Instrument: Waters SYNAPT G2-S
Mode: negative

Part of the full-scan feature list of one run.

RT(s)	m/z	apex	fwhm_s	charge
438	471.221	2.2e3	20	-
438	403.232	1.5e3	50	-
438	251.129	1.2e3	66	-
438	427.159	9.6e2	12	-
438	501.305	9.3e2	41	-
438	321.168	8.0e2	20	-
438	441.248	7.8e2	40	-
438	349.200	6.6e2	37	-
438	130.967	5.7e2	24	-
438	543.316	4.8e2	24	-
438	444.268	4.4e2	20	-
438	309.206	3.8e2	32	-
443	359.170	1.8e3	25	-
443	253.181	1.3e3	20	-
443	279.160	1.2e3	21	-
443	239.076	8.5e2	32	-
443	541.298	7.8e2	28	-
443	239.086	7.1e2	20	-
443	471.112	6.6e2	37	-
443	531.315	6.4e2	29	-
443	401.180	5.5e2	29	-
443	430.224	3.9e2	33	-
446	491.321	2.1e3	20	-
446	481.279	1.9e3	48	-
446	345.191	1.5e3	29	-
446	459.259	1.4e3	28	-
446	444.235	1.3e3	57	-
446	307.155	1.3e3	17	-
446	383.189	9.6e2	21	-
446	413.198	6.9e2	21	-
446	486.244	6.3e2	17	-
446	505.337	4.9e2	25	-
446	145.931	4.9e2	32	-
451	351.163	1.3e3	73	-
451	479.264	1.1e3	49	-
451	457.280	9.6e2	32	1
451	383.208	6.9e2	32	-
451	437.216	6.2e2	29	-
451	419.263	5.5e2	32	-
451	523.254	4.5e2	17	-
455	493.242	1.6e3	61	1
455	353.200	1.3e3	25	-
455	503.321	1.3e3	32	-
455	489.212	1.1e3	37	1
455	174.956	1.1e3	48	-
455	371.208	1.0e3	24	-
455	281.177	4.6e2	25	-
455	527.283	4.1e2	25	-
455	517.338	3.6e2	41	-
455	266.605	3.1e2	32	-
455	367.215	3.0e2	36	-
459	593.368	1.5e3	15	1
459	417.250	8.7e2	32	-
459	358.170	8.6e2	15	-
459	385.185	5.9e2	20	-
459	351.182	5.5e2	28	-
459	482.285	4.7e2	48	-
459	269.174	2.6e2	36	-
459	191.020	2.3e2	48	-
463	473.275	2.1e3	25	1
463	397.186	2.1e3	12	-
463	381.228	1.7e3	17	1
463	425.253	1.6e3	23	1
463	513.306	1.2e3	20	-
463	197.155	1.1e3	12	-
463	225.069	7.3e2	40	-
466	347.207	1.1e3	15	-
466	471.295	7.5e2	41	-
466	472.297	4.5e2	28	-
466	497.308	2.8e2	28	-
466	527.321	2.5e2	15	-
471	409.186	1.4e3	20	-
471	315.254	1.2e3	13	-
471	483.294	1.0e3	36	-
471	485.310	6.5e2	28	-
471	473.310	3.9e2	32	-
471	174.864	3.2e2	60	-
475	280.615	1.1e3	40	-
479	289.618	9.9e2	44	2
479	327.179	5.0e2	40	-
479	295.192	4.3e2	28	-
479	294.831	2.8e2	36	-
479	291.158	2.5e2	25	-
479	398.889	2.1e2	53	-
483	480.278	4.2e2	20	-
483	199.851	2.1e2	23	-
488	393.170	8.7e2	28	-
488	373.223	5.5e2	16	-
488	241.181	4.1e2	33	-
488	154.948	1.8e2	16	-
491	289.120	1.7e3	48	-
491	271.064	1.1e3	12	-
491	411.240	4.6e2	28	-
491	361.166	4.6e2	16	-
491	453.232	4.5e2	16	-
491	166.910	2.7e2	99	-
491	196.903	2.3e2	56	-
491	281.111	2.2e2	20	-
491	417.241	1.8e2	36	-
494	239.084	5.5e2	25	-
